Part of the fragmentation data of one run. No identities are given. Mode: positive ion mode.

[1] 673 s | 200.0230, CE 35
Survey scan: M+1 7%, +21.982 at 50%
(73.9560 87);(74.0963 100);(88.0091 68);(173.9706 63)

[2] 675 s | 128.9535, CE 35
(44.0493 65);(59.0601 32);(62.9815 100);(70.0649 28);(76.9597 26);(128.9532 66)

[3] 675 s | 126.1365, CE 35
(44.0492 56);(62.0885 100);(69.0444 57);(80.0721 48)

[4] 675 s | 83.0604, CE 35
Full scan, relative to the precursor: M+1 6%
(42.0337 100)

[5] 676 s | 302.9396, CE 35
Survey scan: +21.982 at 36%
(59.0602 66);(62.9815 99);(91.9673 53);(104.9920 100);(124.1292 47);(170.0130 47);(216.8984 48);(261.0877 89);(262.0902 59);(262.9106 47);(272.0433 50)

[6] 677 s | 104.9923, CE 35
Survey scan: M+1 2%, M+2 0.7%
(51.0015 8);(64.0155 100);(73.9351 8);(95.0490 9)

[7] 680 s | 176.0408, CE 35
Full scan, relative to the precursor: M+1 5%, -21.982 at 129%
(49.0506 11);(62.9815 39);(86.9927 58);(109.8815 16);(118.0858 24);(134.0185 100);(176.0406 14)

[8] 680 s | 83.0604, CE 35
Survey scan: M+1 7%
(42.0337 100)

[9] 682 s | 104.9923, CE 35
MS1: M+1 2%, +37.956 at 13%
(43.0112 8);(47.8236 9);(50.2330 9);(50.7254 14);(54.3986 9);(64.0156 100);(72.1653 8);(78.4214 10)

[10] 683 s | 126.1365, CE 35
(44.0494 43);(62.0885 100);(62.9862 32);(63.0179 31);(117.9814 38)

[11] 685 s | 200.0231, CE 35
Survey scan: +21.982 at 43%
(54.0846 52);(56.0492 55);(57.0697 57);(74.0962 100);(75.9450 58);(116.9714 61);(135.9565 59)

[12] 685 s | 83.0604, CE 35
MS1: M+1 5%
(42.0337 100)

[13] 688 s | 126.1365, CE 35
(44.0526 82);(61.0916 86);(62.0886 79);(69.0447 100);(82.8806 80)

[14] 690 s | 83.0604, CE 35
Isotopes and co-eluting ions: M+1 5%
(42.0337 100)

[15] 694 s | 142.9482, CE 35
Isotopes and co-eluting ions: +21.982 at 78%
(42.0337 12);(43.0177 42);(61.0282 100)

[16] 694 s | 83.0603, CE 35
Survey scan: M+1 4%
(42.0337 100)

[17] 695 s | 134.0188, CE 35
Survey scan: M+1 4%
(56.5990 74);(57.5679 66);(59.4795 81);(62.9817 96);(72.0774 76);(74.1225 100);(95.2221 72);(113.2731 79);(129.0171 71)

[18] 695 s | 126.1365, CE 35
(57.0796 87);(69.0445 100);(115.0156 90)

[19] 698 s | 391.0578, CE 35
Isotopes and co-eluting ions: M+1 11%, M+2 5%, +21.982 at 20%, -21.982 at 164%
(59.0603 22);(73.8907 13);(95.0686 15);(149.0230 40);(233.0845 15);(243.0772 81);(283.0700 17);(309.8671 16);(372.7200 20);(385.4578 17);(391.0578 100)

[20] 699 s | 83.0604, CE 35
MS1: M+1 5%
(42.0337 100)

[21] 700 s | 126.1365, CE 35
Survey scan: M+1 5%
(45.0126 66);(57.0696 63);(62.0886 100);(84.0806 68)

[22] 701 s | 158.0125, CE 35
(57.0696 13);(58.0649 100);(123.1166 12);(126.9328 11)

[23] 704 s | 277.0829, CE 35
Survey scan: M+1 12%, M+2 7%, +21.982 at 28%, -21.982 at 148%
(47.7164 45);(48.2849 52);(50.7251 100);(57.3152 50);(57.3603 46);(57.6639 46);(63.1241 47);(80.3469 53);(87.7195 44);(103.8325 59);(106.2103 48);(110.6815 46);(138.9924 59);(147.1128 81);(194.2781 49);(241.6926 53)

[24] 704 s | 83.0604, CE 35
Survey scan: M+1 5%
(42.0337 100)

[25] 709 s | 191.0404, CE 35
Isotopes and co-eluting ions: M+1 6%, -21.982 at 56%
(62.9816 33);(99.9930 40);(148.1116 17);(157.9994 16);(191.0401 100)

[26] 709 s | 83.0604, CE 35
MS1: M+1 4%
(42.0337 100)

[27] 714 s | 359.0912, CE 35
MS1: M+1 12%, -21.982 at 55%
(173.0294 5);(191.0401 100)

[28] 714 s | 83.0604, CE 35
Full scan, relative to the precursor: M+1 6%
(42.0337 100)

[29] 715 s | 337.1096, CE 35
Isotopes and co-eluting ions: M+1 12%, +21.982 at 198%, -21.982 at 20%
(82.0718 5);(161.9823 6);(191.0401 100);(209.0386 5);(211.2263 5);(284.1466 5)

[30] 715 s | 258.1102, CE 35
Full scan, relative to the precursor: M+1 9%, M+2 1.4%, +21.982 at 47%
(60.0806 7);(86.0962 18);(104.1068 100);(124.9996 21);(184.0731 5);(258.1099 4)

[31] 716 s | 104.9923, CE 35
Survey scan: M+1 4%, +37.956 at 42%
(47.4019 17);(55.2382 15);(63.0452 18);(64.0156 100);(70.8730 15);(73.7147 15);(75.3122 16);(78.6816 16);(90.6004 17);(91.4879 15);(97.5009 17);(98.9079 17)

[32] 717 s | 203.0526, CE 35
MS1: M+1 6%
(61.9276 42);(102.9541 46);(120.9647 100);(154.9463 16);(156.9620 18)

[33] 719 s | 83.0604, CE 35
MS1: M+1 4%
(42.0337 100)

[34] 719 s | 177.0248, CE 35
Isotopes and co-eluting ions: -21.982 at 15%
(44.0493 26);(62.9815 60);(76.9568 27);(100.9220 22);(134.0962 58);(159.0138 26);(159.9979 50);(177.0242 100)

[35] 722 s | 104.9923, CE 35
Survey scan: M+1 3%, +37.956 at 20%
(64.0155 100);(70.9160 12);(76.8790 14);(79.9871 13)

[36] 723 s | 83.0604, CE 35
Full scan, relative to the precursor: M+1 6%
(42.0337 100)

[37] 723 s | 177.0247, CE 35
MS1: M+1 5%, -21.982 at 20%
(44.0493 31);(45.0334 47);(50.0567 28);(52.0057 29);(62.9815 84);(76.9566 48);(78.0401 34);(124.0905 28);(134.0961 99);(159.9977 56);(164.9364 34);(177.0243 100)

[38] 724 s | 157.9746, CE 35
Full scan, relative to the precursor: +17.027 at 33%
(57.0697 20);(58.0650 100);(138.1777 10)

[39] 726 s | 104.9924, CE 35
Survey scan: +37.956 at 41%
(47.5789 13);(50.6931 13);(50.7255 18);(53.4890 12);(64.0155 100);(81.2311 18);(95.0489 23)

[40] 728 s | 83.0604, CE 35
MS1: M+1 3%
(42.0337 100)

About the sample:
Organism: Homo sapiens
Mass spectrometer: Thermo Orbitrap Fusion Lumos Tribrid
Sample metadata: health: leukemia, short-term responder to CD19 CAR T therapy; material: CAR-T cells; treatment: rapamycin (mTOR inhibitor); method: HILIC positive mode; outcome: Short term responders
Project: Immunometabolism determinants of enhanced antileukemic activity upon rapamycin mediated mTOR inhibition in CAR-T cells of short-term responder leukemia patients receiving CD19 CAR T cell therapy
